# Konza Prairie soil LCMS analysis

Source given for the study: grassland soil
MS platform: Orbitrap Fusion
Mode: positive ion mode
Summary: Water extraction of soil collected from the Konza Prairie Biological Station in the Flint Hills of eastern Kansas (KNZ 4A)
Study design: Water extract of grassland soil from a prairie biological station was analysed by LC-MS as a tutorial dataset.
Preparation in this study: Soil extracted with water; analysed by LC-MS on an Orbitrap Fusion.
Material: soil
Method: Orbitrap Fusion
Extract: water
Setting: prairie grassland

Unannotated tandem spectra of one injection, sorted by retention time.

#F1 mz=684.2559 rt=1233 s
72.9025 <4> / 85.0187 <38> / 90.9699 <11> / 96.9194 <18> / 126.9001 <48> / 141.1414 <5> / 144.8681 <100> / 148.8702 <2> / 151.0432 <3> / 162.1276 <2> / 162.9611 <42> / 167.8374 <4> / 174.1071 <4> / 189.0048 <10> / 208.9130 <3> / 218.2240 <4> / 225.1297 <3> / 324.8997 <4> / 328.0280 <3> / 359.0304 <3> / 383.9922 <4> / 433.1500 <5>

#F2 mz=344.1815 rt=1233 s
69.9503 <66> / 86.0626 <26> / 88.0699 <5> / 89.0832 <4> / 94.8799 <8> / 100.0693 <3> / 103.9344 <22> / 116.0383 <69> / 133.0432 <9> / 141.0254 <10> / 141.9531 <3> / 156.1183 <6> / 183.1219 <11> / 201.0892 <75> / 202.9910 <4> / 211.0011 <5> / 213.1333 <58> / 229.0186 <6> / 230.9819 <100> / 241.0933 <7> / 253.9503 <4> / 327.0620 <21>

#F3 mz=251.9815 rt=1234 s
69.0728 <9> / 73.0112 <10> / 116.8943 <8> / 135.8602 <100> / 137.9783 <45> / 138.8926 <19> / 150.1454 <11> / 164.0798 <10> / 180.0760 <7> / 189.2189 <13> / 191.9376 <20> / 193.0416 <9> / 196.1954 <12> / 197.9564 <15> / 206.1266 <25> / 208.2286 <7> / 209.1520 <7> / 215.9206 <11> / 223.9074 <21> / 234.1218 <8> / 235.0694 <9> / 237.9758 <8>

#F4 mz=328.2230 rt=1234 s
73.0301 <3> / 86.0308 <13> / 88.0092 <3> / 88.9746 <3> / 99.0095 <3> / 100.1171 <3> / 109.9541 <3> / 116.0909 <3> / 150.0503 <2> / 169.0751 <3> / 183.1665 <6> / 184.9868 <2> / 196.0452 <3> / 213.0735 <2> / 215.0452 <100> / 224.9657 <3> / 247.0969 <3> / 249.9789 <3> / 265.2169 <2> / 296.0749 <2>

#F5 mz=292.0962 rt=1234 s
59.9825 <10> / 73.9857 <4> / 108.8923 <6> / 109.9365 <4> / 152.0651 <9> / 165.0874 <3> / 168.0095 <3> / 168.9013 <4> / 173.8987 <25> / 174.9733 <31> / 179.9488 <4> / 188.8903 <100> / 190.9925 <3> / 193.2076 <3> / 204.9631 <7> / 214.1593 <3> / 215.9925 <12> / 221.1328 <4> / 246.1646 <3> / 248.0809 <31> / 260.0026 <5> / 274.1412 <6>

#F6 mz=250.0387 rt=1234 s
81.0441 <8> / 82.9349 <18> / 109.0772 <6> / 111.1243 <6> / 113.0197 <6> / 118.9156 <6> / 128.9869 <16> / 136.8650 <7> / 144.9185 <7> / 154.9671 <13> / 175.8971 <26> / 178.0066 <100> / 189.9518 <6> / 191.0829 <10> / 192.0962 <20> / 194.0308 <12> / 195.9885 <19> / 204.0580 <13> / 206.1656 <6> / 217.8908 <16> / 222.0066 <31> / 232.1087 <17>

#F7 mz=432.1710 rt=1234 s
84.8698 <29> / 97.0245 <52> / 101.9637 <15> / 114.9200 <31> / 123.0448 <11> / 132.0666 <13> / 133.0502 <25> / 140.9881 <32> / 144.9066 <14> / 158.9456 <53> / 208.0856 <100> / 210.9327 <15> / 223.8891 <15> / 224.8086 <10> / 243.0528 <20> / 254.1280 <12> / 267.1785 <60> / 283.1946 <24> / 285.0268 <40> / 298.0735 <22> / 301.1030 <12> / 315.0286 <12>

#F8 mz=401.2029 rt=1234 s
69.9390 <100> / 85.9558 <26> / 116.1187 <19> / 142.9463 <41> / 157.0159 <25> / 168.8959 <20> / 175.0535 <29> / 183.1849 <30> / 185.1535 <18> / 187.1133 <95> / 209.1978 <25> / 213.0866 <17> / 215.0629 <22> / 221.9781 <44> / 229.0840 <63> / 231.0611 <98> / 232.0197 <15> / 270.0103 <14> / 286.0120 <18> / 288.8929 <15> / 298.6863 <16> / 369.0993 <18>

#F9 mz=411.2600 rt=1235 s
69.9050 <60> / 108.9986 <4> / 125.8663 <14> / 128.0312 <3> / 139.9245 <4> / 148.8470 <4> / 157.1457 <4> / 169.0491 <45> / 179.9894 <6> / 197.0246 <31> / 200.1358 <4> / 215.0380 <92> / 264.2948 <4> / 264.9520 <4> / 278.9482 <3> / 283.0291 <3> / 283.7428 <4> / 307.8124 <8> / 312.0905 <100> / 339.8703 <4> / 376.1318 <4> / 377.4227 <3>

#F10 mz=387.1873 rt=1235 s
69.9406 <25> / 111.9413 <100> / 140.0658 <91> / 156.9418 <32> / 172.9865 <3> / 213.0804 <3> / 231.1048 <2> / 240.1140 <3> / 268.1346 <2> / 284.9438 <3> / 352.0696 <2> / 355.0945 <2> / 369.2548 <3>

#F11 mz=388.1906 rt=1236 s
69.9593 <30> / 71.0241 <23> / 100.9631 <31> / 111.0628 <56> / 112.0014 <100> / 112.9847 <33> / 114.9741 <9> / 128.9861 <57> / 130.8725 <7> / 140.0602 <69> / 140.9561 <67> / 146.9427 <34> / 157.0637 <30> / 157.9545 <20> / 196.0581 <7> / 215.0499 <11> / 273.1208 <10> / 285.0284 <17> / 298.0099 <9> / 352.1040 <10> / 356.1336 <19> / 360.0587 <7>

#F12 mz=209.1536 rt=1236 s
81.0340 <18> / 84.8737 <18> / 93.0065 <23> / 94.9642 <39> / 105.0508 <30> / 107.0033 <72> / 109.0502 <51> / 111.1031 <23> / 119.0157 <20> / 121.0656 <54> / 123.0126 <31> / 125.0311 <53> / 130.9907 <29> / 133.0879 <30> / 134.9532 <52> / 138.9511 <37> / 149.0549 <100> / 150.9795 <89> / 163.0574 <36> / 166.9806 <28> / 191.0647 <25> / 194.8898 <18>

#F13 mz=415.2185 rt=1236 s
69.8883 <48> / 116.0816 <11> / 119.9464 <11> / 127.0883 <17> / 143.1135 <34> / 154.9886 <13> / 166.0569 <11> / 166.9499 <15> / 169.0959 <21> / 187.1097 <100> / 197.0197 <28> / 201.1015 <30> / 211.0611 <13> / 212.8414 <14> / 227.1363 <16> / 229.1590 <16> / 231.1649 <17> / 245.2655 <16> / 262.9706 <16> / 295.9535 <11> / 316.0920 <11> / 340.9879 <16>

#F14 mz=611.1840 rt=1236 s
72.9885 <10> / 129.0668 <11> / 149.0501 <28> / 221.0352 <56> / 222.0672 <15> / 224.9590 <8> / 240.2512 <9> / 269.0101 <17> / 281.0782 <15> / 284.9987 <68> / 285.9815 <60> / 299.1186 <34> / 299.7456 <19> / 348.9440 <17> / 355.1356 <81> / 356.1403 <100> / 364.8554 <7> / 375.3355 <7> / 395.7645 <7> / 405.0944 <10> / 416.2157 <11> / 420.0701 <23>

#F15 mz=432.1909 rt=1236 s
84.9164 <38> / 96.9547 <42> / 98.9304 <12> / 115.0490 <26> / 132.9308 <20> / 140.9908 <26> / 149.9251 <13> / 158.9518 <80> / 173.1136 <11> / 194.8920 <14> / 207.9706 <100> / 209.0370 <18> / 211.0952 <12> / 224.0603 <20> / 244.0486 <10> / 253.9054 <17> / 254.9755 <11> / 267.0405 <55> / 283.0302 <18> / 285.1008 <16> / 294.2289 <16> / 400.1547 <11>

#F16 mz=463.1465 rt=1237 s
72.9535 <9> / 74.0115 <5> / 91.0533 <10> / 148.9469 <13> / 149.9110 <6> / 166.9615 <8> / 198.8036 <4> / 205.0092 <3> / 223.8866 <6> / 225.0086 <11> / 225.9341 <11> / 264.0047 <3> / 275.2121 <3> / 325.8902 <5> / 335.8062 <5> / 340.9576 <9> / 342.0001 <33> / 358.9473 <27> / 359.9682 <100> / 392.4742 <4> / 398.8401 <4> / 430.0238 <4>

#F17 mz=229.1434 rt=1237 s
66.8817 <19> / 68.9202 <40> / 72.9310 <30> / 82.9786 <30> / 85.9876 <27> / 93.0488 <49> / 95.0529 <36> / 96.9331 <26> / 100.9335 <52> / 106.9507 <100> / 109.0240 <48> / 111.0618 <46> / 122.9897 <40> / 132.9586 <46> / 135.0097 <26> / 137.0676 <30> / 141.0474 <79> / 147.0499 <24> / 150.9678 <48> / 179.0600 <51> / 182.9400 <19> / 197.0259 <84>

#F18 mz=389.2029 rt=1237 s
59.9120 <23> / 83.9209 <19> / 85.9553 <39> / 101.9686 <32> / 112.0555 <60> / 113.1117 <26> / 128.9676 <63> / 129.9102 <26> / 140.0936 <37> / 140.9234 <25> / 147.0184 <32> / 147.9812 <78> / 157.0456 <38> / 196.1169 <100> / 197.0092 <76> / 214.1002 <33> / 215.0841 <21> / 224.1035 <41> / 242.2599 <36> / 243.1485 <38> / 345.2011 <47> / 371.9613 <21>

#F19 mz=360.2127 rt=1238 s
69.9612 <25> / 71.9344 <100> / 86.0396 <26> / 101.9756 <10> / 105.0025 <11> / 118.0400 <17> / 128.8685 <21> / 154.0219 <18> / 162.9764 <16> / 171.9639 <50> / 180.9839 <34> / 197.0470 <30> / 209.0742 <24> / 215.0216 <51> / 225.0423 <11> / 229.1111 <12> / 231.1786 <10> / 243.0794 <71> / 247.1010 <13> / 260.1230 <24> / 342.2028 <25> / 343.0581 <15>

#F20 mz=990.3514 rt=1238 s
60.9075 <5> / 84.9344 <53> / 91.0537 <2> / 97.0029 <7> / 109.0255 <8> / 127.0267 <29> / 144.9143 <100> / 162.9874 <7> / 174.9532 <3> / 188.9302 <3> / 206.9146 <3> / 241.0399 <3> / 288.9509 <7> / 325.0762 <6> / 370.0996 <2>

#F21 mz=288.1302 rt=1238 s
58.9483 <77> / 69.0311 <25> / 85.9260 <27> / 87.9542 <23> / 100.9590 <35> / 101.9922 <37> / 107.0618 <25> / 114.9735 <100> / 129.9784 <60> / 137.0113 <21> / 143.9311 <27> / 151.1010 <20> / 159.0830 <25> / 170.0061 <20> / 173.9418 <79> / 185.1010 <32> / 197.9841 <22> / 213.9806 <21> / 235.1495 <20> / 246.0061 <18> / 256.0907 <25> / 271.0309 <20>

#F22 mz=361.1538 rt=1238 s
69.9417 <50> / 71.9294 <24> / 83.9314 <10> / 86.0457 <17> / 130.9675 <26> / 143.0713 <10> / 150.0565 <15> / 155.0549 <17> / 164.0918 <17> / 190.0269 <13> / 195.0462 <21> / 197.1152 <10> / 200.0541 <10> / 209.0235 <14> / 211.9920 <11> / 240.8562 <16> / 244.0312 <23> / 247.0195 <71> / 257.9583 <13> / 284.2536 <10> / 285.0943 <45> / 327.0062 <100>

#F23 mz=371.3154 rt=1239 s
69.9849 <18> / 70.9729 <16> / 72.9882 <10> / 100.9336 <72> / 110.9289 <73> / 128.9160 <100> / 142.9259 <15> / 146.9347 <44> / 155.8897 <11> / 167.0548 <14> / 172.9602 <14> / 190.8953 <16> / 207.9588 <12> / 218.8689 <10> / 268.2385 <12> / 273.2428 <10> / 284.9520 <34> / 293.2299 <10> / 307.0106 <16> / 311.9416 <14> / 326.0406 <9> / 339.1717 <10>

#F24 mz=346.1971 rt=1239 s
72.0272 <36> / 73.9345 <6> / 85.9607 <100> / 88.0782 <12> / 100.0967 <20> / 116.0212 <11> / 127.9170 <5> / 132.1128 <10> / 140.9738 <6> / 144.0067 <7> / 148.9128 <5> / 168.9873 <10> / 183.0850 <12> / 185.0442 <36> / 187.0990 <16> / 201.0885 <19> / 213.0754 <16> / 233.0206 <4> / 246.1707 <12> / 247.3027 <14> / 282.1464 <5> / 300.1511 <5>

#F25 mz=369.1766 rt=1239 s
110.0566 <17> / 111.9341 <40> / 151.0111 <12> / 153.0746 <13> / 154.9055 <9> / 156.9193 <15> / 163.1147 <18> / 192.0708 <11> / 196.9600 <21> / 203.8826 <13> / 213.1503 <10> / 221.0569 <9> / 222.0603 <18> / 223.8737 <13> / 230.7905 <30> / 252.1309 <9> / 252.9997 <17> / 259.9233 <14> / 288.9260 <12> / 305.0586 <22> / 323.2679 <17> / 327.0880 <100>

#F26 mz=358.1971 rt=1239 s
69.9871 <12> / 70.9802 <5> / 85.9954 <28> / 102.0323 <16> / 109.0480 <9> / 116.0119 <100> / 124.9771 <5> / 128.9908 <6> / 138.8938 <8> / 170.0619 <8> / 181.0379 <14> / 191.1805 <5> / 197.0669 <32> / 200.9185 <5> / 215.0457 <81> / 225.0907 <6> / 245.1319 <8> / 250.9090 <5> / 258.3178 <5> / 266.9948 <6> / 322.7689 <5> / 326.1881 <9>

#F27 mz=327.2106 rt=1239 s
70.0273 <61> / 71.0170 <14> / 71.9477 <8> / 98.9817 <66> / 115.9868 <17> / 117.0265 <15> / 153.0847 <15> / 174.9295 <5> / 183.0845 <13> / 184.0226 <15> / 187.0579 <12> / 194.9280 <9> / 203.8748 <12> / 205.0910 <8> / 213.1743 <27> / 214.1296 <100> / 221.9089 <5> / 227.9565 <20> / 232.8831 <17> / 250.9928 <16> / 273.2959 <10> / 309.1192 <14>

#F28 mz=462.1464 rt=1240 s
72.9418 <7> / 90.9394 <12> / 104.9739 <3> / 148.9844 <18> / 166.1387 <3> / 166.9617 <5> / 225.0423 <11> / 324.9047 <5> / 341.0995 <35> / 342.9760 <4> / 356.7653 <3> / 358.9283 <100> / 360.1160 <3>

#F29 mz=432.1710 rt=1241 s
73.0265 <23> / 84.9326 <96> / 96.9586 <100> / 100.9730 <16> / 114.9226 <32> / 119.9796 <15> / 122.9553 <18> / 132.0890 <23> / 132.8690 <73> / 140.9943 <69> / 158.9752 <97> / 186.1540 <18> / 191.1380 <16> / 207.9875 <96> / 254.0268 <34> / 267.0528 <27> / 280.0129 <16> / 285.1414 <40> / 300.9119 <26> / 316.0614 <17> / 345.1157 <16> / 354.8888 <17>

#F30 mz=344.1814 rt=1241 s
73.0393 <6> / 74.9304 <11> / 84.9562 <8> / 86.0668 <30> / 95.0172 <8> / 104.0045 <29> / 107.9909 <5> / 116.0074 <92> / 141.1255 <11> / 153.9683 <9> / 181.0021 <9> / 183.0105 <18> / 184.0007 <7> / 197.1115 <6> / 201.0557 <100> / 213.0492 <47> / 219.1165 <5> / 231.0782 <68> / 254.1144 <15> / 300.0933 <8> / 314.6656 <7> / 327.0892 <27>

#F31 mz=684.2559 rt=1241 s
72.8889 <9> / 84.9142 <60> / 90.9653 <7> / 115.0441 <6> / 126.9211 <54> / 141.1690 <9> / 145.0247 <100> / 162.9873 <25> / 186.0987 <10> / 204.1261 <12> / 291.9939 <7> / 298.7485 <6> / 341.0133 <9> / 354.9482 <7> / 356.8055 <6> / 358.8448 <13> / 359.8692 <6> / 361.3152 <9> / 384.9903 <9> / 419.8742 <9> / 428.0675 <8> / 458.9557 <6>

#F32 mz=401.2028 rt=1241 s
69.9421 <100> / 72.0181 <31> / 85.9113 <19> / 128.9665 <44> / 142.9386 <29> / 173.0142 <74> / 174.9911 <31> / 181.0448 <25> / 185.0377 <33> / 187.0508 <91> / 196.0680 <20> / 201.1457 <23> / 209.0632 <34> / 210.0068 <21> / 212.0147 <17> / 213.0097 <40> / 215.1734 <21> / 229.0423 <76> / 231.0380 <96> / 281.0370 <19> / 286.2168 <18> / 369.0260 <31>

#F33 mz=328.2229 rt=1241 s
70.8861 <3> / 86.0571 <8> / 98.8581 <8> / 100.1314 <4> / 115.0870 <2> / 116.0483 <5> / 118.1335 <3> / 167.8707 <3> / 169.0252 <3> / 185.0818 <5> / 193.1818 <3> / 205.2307 <2> / 211.1154 <3> / 215.1896 <100> / 232.9291 <4> / 237.0052 <2> / 252.0350 <2> / 261.2650 <2> / 264.9877 <3> / 282.2538 <3>

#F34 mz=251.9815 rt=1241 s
68.9106 <5> / 100.9420 <5> / 104.1239 <9> / 117.0800 <5> / 125.8404 <5> / 133.1269 <5> / 135.9582 <100> / 136.9104 <6> / 138.0017 <10> / 149.0486 <4> / 174.0846 <4> / 179.9387 <16> / 187.9792 <8> / 190.0948 <4> / 192.1452 <12> / 194.1470 <5> / 197.9616 <25> / 206.0037 <10> / 216.0719 <8> / 220.0436 <12> / 223.9499 <21> / 234.1486 <16>

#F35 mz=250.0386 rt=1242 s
69.9145 <14> / 91.0246 <12> / 96.9718 <13> / 107.0555 <21> / 115.0127 <29> / 136.0847 <14> / 160.8730 <21> / 167.0468 <12> / 174.0201 <20> / 176.0538 <35> / 178.0590 <100> / 190.0233 <19> / 191.1812 <12> / 195.9928 <34> / 204.0700 <39> / 205.0459 <12> / 206.0625 <22> / 217.9919 <30> / 222.0962 <53> / 232.1260 <45> / 235.0107 <13> / 236.0056 <15>

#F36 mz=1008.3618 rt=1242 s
85.0204 <33> / 98.8551 <4> / 127.0550 <33> / 144.9847 <100> / 162.9651 <26> / 325.0411 <3> / 337.2147 <7>

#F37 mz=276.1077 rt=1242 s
73.9708 <16> / 95.0532 <4> / 96.0034 <4> / 97.0067 <4> / 98.0286 <5> / 108.9179 <5> / 111.0338 <6> / 115.0056 <3> / 122.8952 <6> / 123.9955 <4> / 126.0765 <18> / 127.0678 <7> / 137.9218 <100> / 138.9090 <3> / 143.9603 <30> / 177.0089 <5> / 195.2173 <3> / 199.9867 <21> / 201.0560 <3> / 204.1289 <3> / 231.9675 <7> / 244.0385 <5>

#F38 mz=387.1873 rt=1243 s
69.9263 <23> / 112.0127 <100> / 139.9072 <97> / 156.9582 <29> / 213.0837 <4> / 230.0386 <2> / 239.9956 <3> / 351.1213 <2> / 351.9464 <3> / 369.1228 <2>

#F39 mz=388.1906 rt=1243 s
69.9474 <32> / 70.9213 <13> / 85.0404 <5> / 99.9763 <5> / 101.0458 <20> / 110.9776 <39> / 112.0074 <98> / 113.0369 <64> / 129.0548 <61> / 139.9859 <100> / 141.0457 <70> / 147.0917 <26> / 157.0411 <23> / 158.0825 <27> / 158.9951 <6> / 230.1749 <8> / 266.8015 <6> / 286.1221 <6> / 311.8921 <5> / 329.0260 <9> / 335.2079 <6> / 352.1015 <8>

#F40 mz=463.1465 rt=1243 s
91.0786 <12> / 105.0433 <7> / 148.9918 <27> / 149.8932 <8> / 166.9818 <18> / 168.1247 <11> / 192.9379 <8> / 201.0608 <6> / 203.0852 <6> / 224.9881 <14> / 235.0389 <5> / 285.8622 <5> / 324.1449 <6> / 324.9001 <7> / 325.8781 <11> / 341.0053 <25> / 341.9006 <48> / 344.0403 <7> / 359.2138 <77> / 359.9844 <100> / 366.7058 <5> / 429.9918 <12>

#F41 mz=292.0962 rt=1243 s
59.9168 <19> / 87.9416 <9> / 92.9631 <10> / 109.0164 <18> / 110.9135 <7> / 126.1230 <9> / 152.1569 <26> / 157.0093 <7> / 172.0580 <7> / 173.9480 <10> / 174.9079 <36> / 183.0587 <6> / 184.9894 <7> / 188.9817 <100> / 193.0346 <6> / 201.9661 <6> / 205.0848 <24> / 215.9772 <20> / 246.0124 <7> / 248.0664 <53> / 260.0165 <7> / 274.1415 <14>

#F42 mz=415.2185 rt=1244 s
69.9178 <95> / 71.9988 <21> / 86.0126 <21> / 140.9768 <11> / 143.0483 <21> / 169.1699 <17> / 171.0430 <21> / 173.1137 <16> / 183.0680 <17> / 187.0876 <100> / 197.1799 <15> / 198.9588 <41> / 201.0949 <24> / 213.0178 <22> / 215.1587 <14> / 231.0584 <17> / 245.0807 <17> / 296.8975 <18> / 316.3492 <18> / 340.1517 <14> / 365.2202 <11> / 383.0483 <12>

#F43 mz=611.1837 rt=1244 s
90.8928 <36> / 92.0779 <13> / 149.1796 <17> / 166.9923 <20> / 167.9994 <17> / 220.9889 <35> / 221.9715 <60> / 239.0290 <16> / 280.9406 <16> / 281.9499 <22> / 285.0369 <100> / 286.0539 <49> / 298.6840 <26> / 299.9628 <22> / 323.3002 <12> / 353.2152 <12> / 355.0346 <69> / 356.0494 <84> / 400.8938 <15> / 416.0926 <17> / 418.9385 <32> / 419.9355 <34>

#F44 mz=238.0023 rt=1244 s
82.9638 <26> / 86.9872 <55> / 89.0049 <27> / 96.9017 <26> / 99.0745 <34> / 125.1079 <36> / 129.0101 <42> / 138.9368 <25> / 149.1310 <43> / 151.1789 <38> / 151.9728 <28> / 157.1182 <29> / 174.0006 <45> / 177.1951 <59> / 177.9551 <100> / 182.2151 <37> / 194.1964 <45> / 203.1200 <42> / 206.0422 <31> / 220.0141 <92> / 221.0933 <81> / 224.0816 <42>

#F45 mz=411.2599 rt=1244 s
115.9967 <5> / 126.0789 <8> / 129.0327 <6> / 158.9719 <7> / 168.9920 <59> / 171.1411 <5> / 179.1731 <8> / 197.1333 <29> / 209.0495 <6> / 214.2664 <6> / 215.1035 <76> / 219.0174 <6> / 239.9396 <6> / 247.9027 <5> / 258.8264 <9> / 260.9387 <7> / 273.0608 <11> / 312.1660 <100> / 312.8224 <6> / 320.1211 <9> / 325.3825 <5> / 349.9255 <5>

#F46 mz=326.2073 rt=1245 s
69.9072 <48> / 71.9698 <3> / 86.0605 <9> / 97.9686 <7> / 115.9990 <14> / 118.1043 <3> / 126.0241 <3> / 181.0625 <18> / 182.9720 <16> / 209.0129 <4> / 211.0547 <3> / 213.1017 <100> / 308.0649 <2>

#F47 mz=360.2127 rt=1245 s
70.0442 <7> / 71.9382 <22> / 83.9343 <5> / 85.9379 <22> / 101.9231 <9> / 118.1066 <13> / 129.0473 <19> / 154.0184 <5> / 163.0561 <7> / 170.0516 <4> / 171.9687 <6> / 181.0090 <12> / 197.1414 <38> / 209.0815 <7> / 215.0479 <63> / 228.9477 <4> / 231.2123 <6> / 243.2418 <8> / 247.1350 <5> / 260.0897 <5> / 342.1227 <6> / 342.9796 <100>

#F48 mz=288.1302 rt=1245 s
71.0705 <18> / 88.9037 <24> / 101.0214 <17> / 101.9167 <18> / 107.0995 <14> / 109.0532 <18> / 113.0314 <13> / 115.0509 <72> / 123.0805 <22> / 130.0422 <58> / 143.8239 <35> / 145.1451 <12> / 159.1318 <43> / 174.0886 <100> / 175.0711 <12> / 185.0869 <17> / 188.0232 <14> / 211.1868 <11> / 223.9577 <14> / 227.9826 <13> / 241.9466 <13> / 253.0768 <12>

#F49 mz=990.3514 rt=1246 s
72.9950 <5> / 85.0362 <52> / 96.9849 <20> / 127.1431 <38> / 136.0820 <6> / 144.9814 <100> / 260.9440 <6> / 289.0935 <7> / 405.7653 <6> / 839.8958 <5>

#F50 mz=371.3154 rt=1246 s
54.8938 <18> / 56.9484 <23> / 71.0507 <39> / 71.9769 <12> / 73.0901 <15> / 100.9884 <94> / 110.9629 <97> / 129.1397 <100> / 130.0507 <11> / 138.9752 <12> / 147.0055 <63> / 173.0025 <16> / 181.1093 <15> / 190.8248 <14> / 268.2011 <19> / 268.8407 <13> / 293.0988 <13> / 299.1157 <11> / 311.1660 <17> / 325.0646 <11> / 327.1545 <18> / 354.9724 <12>

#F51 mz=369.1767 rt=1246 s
69.9685 <22> / 86.9513 <30> / 97.9412 <12> / 112.0474 <100> / 120.0888 <32> / 125.9730 <14> / 130.9189 <35> / 139.9651 <51> / 166.0335 <34> / 209.1281 <19> / 213.1642 <60> / 217.8839 <13> / 222.2313 <26> / 224.0443 <23> / 226.2411 <15> / 227.2303 <17> / 279.2334 <12> / 281.9337 <23> / 308.8217 <14> / 327.1165 <51> / 337.0961 <36> / 351.1314 <49>

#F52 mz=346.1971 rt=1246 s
69.0322 <26> / 69.9725 <17> / 71.9887 <100> / 74.0364 <16> / 88.0207 <26> / 90.9925 <15> / 98.8964 <14> / 100.0522 <82> / 149.1833 <18> / 163.1535 <17> / 185.0408 <64> / 198.0497 <19> / 199.1606 <35> / 200.9939 <58> / 202.1909 <17> / 208.0275 <16> / 214.0943 <16> / 229.2084 <20> / 242.9567 <25> / 311.1405 <18> / 314.1682 <25> / 316.1157 <16>

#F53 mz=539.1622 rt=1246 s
133.1119 <19> / 133.9484 <17> / 148.9690 <31> / 149.8394 <21> / 168.8687 <20> / 213.1246 <14> / 220.9935 <16> / 225.0698 <13> / 280.9081 <37> / 282.1161 <32> / 283.0499 <59> / 284.0519 <37> / 298.7967 <47> / 299.8249 <69> / 301.1842 <68> / 302.0487 <100> / 343.8517 <11> / 346.0045 <25> / 346.9686 <40> / 347.9149 <28> / 361.9569 <23> / 371.9611 <18>

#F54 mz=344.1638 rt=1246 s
69.9514 <43> / 82.9542 <15> / 84.9187 <27> / 86.0035 <29> / 87.8976 <9> / 90.9685 <20> / 103.9670 <28> / 115.9833 <56> / 127.0335 <9> / 128.8633 <8> / 154.0898 <10> / 156.0155 <10> / 162.9823 <8> / 180.1174 <8> / 181.0524 <12> / 183.0513 <8> / 201.0152 <100> / 213.0616 <72> / 231.0601 <48> / 236.9325 <12> / 254.0094 <58> / 327.1427 <21>

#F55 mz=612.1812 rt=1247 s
72.9162 <11> / 90.9894 <22> / 149.0025 <24> / 189.0613 <10> / 220.8564 <8> / 223.0506 <13> / 225.9220 <10> / 247.0023 <9> / 269.9809 <8> / 284.8546 <34> / 286.0608 <17> / 286.8897 <44> / 287.8486 <8> / 298.9874 <26> / 301.0938 <9> / 313.0642 <8> / 345.0054 <10> / 355.0665 <17> / 356.1022 <60> / 356.9366 <100> / 392.9436 <9> / 420.9176 <12>

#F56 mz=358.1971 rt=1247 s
69.9940 <24> / 85.9685 <24> / 102.0679 <18> / 115.9932 <100> / 128.9410 <11> / 157.9528 <8> / 170.0720 <6> / 197.1172 <58> / 207.0213 <7> / 208.9842 <10> / 210.9730 <6> / 213.1275 <6> / 215.1027 <95> / 215.8739 <7> / 231.0258 <8> / 248.9775 <9> / 254.9931 <10> / 265.9150 <8> / 281.9266 <6> / 295.2004 <6> / 323.3352 <7> / 326.0982 <8>

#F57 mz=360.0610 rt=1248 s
70.0483 <2> / 71.9680 <7> / 84.0076 <3> / 85.9781 <10> / 101.9833 <3> / 118.0332 <5> / 129.0525 <5> / 162.9006 <3> / 181.0625 <5> / 196.9853 <17> / 209.1832 <4> / 215.0372 <25> / 231.1156 <3> / 243.2511 <3> / 342.2363 <2> / 343.0705 <100>

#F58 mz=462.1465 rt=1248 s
73.0213 <6> / 91.0614 <13> / 104.9537 <4> / 148.9843 <21> / 167.0134 <11> / 222.9718 <5> / 224.8997 <8> / 324.9011 <10> / 340.9657 <44> / 342.9509 <6> / 358.1313 <4> / 358.9000 <100> / 359.7052 <3> / 360.7242 <3> / 429.2495 <5>

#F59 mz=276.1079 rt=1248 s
74.0548 <8> / 80.9575 <3> / 96.0364 <6> / 97.1295 <6> / 97.9443 <6> / 109.0794 <9> / 125.1383 <6> / 125.9867 <12> / 126.9039 <4> / 130.9854 <4> / 138.0967 <100> / 143.8946 <35> / 152.8501 <5> / 158.1354 <4> / 161.9288 <3> / 167.9736 <9> / 185.0238 <4> / 198.0044 <4> / 200.0197 <9> / 229.9793 <5> / 241.0590 <4> / 244.0610 <8>

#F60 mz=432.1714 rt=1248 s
69.9563 <22> / 75.0315 <14> / 83.9588 <14> / 96.8972 <70> / 99.0939 <14> / 132.9928 <29> / 141.0311 <28> / 156.9680 <32> / 159.0068 <100> / 187.0953 <30> / 200.1468 <27> / 208.0469 <18> / 216.1201 <20> / 226.9532 <25> / 231.1621 <15> / 242.1696 <23> / 243.9583 <14> / 267.3348 <18> / 268.2334 <25> / 285.1907 <18> / 301.0458 <31> / 315.1457 <42>
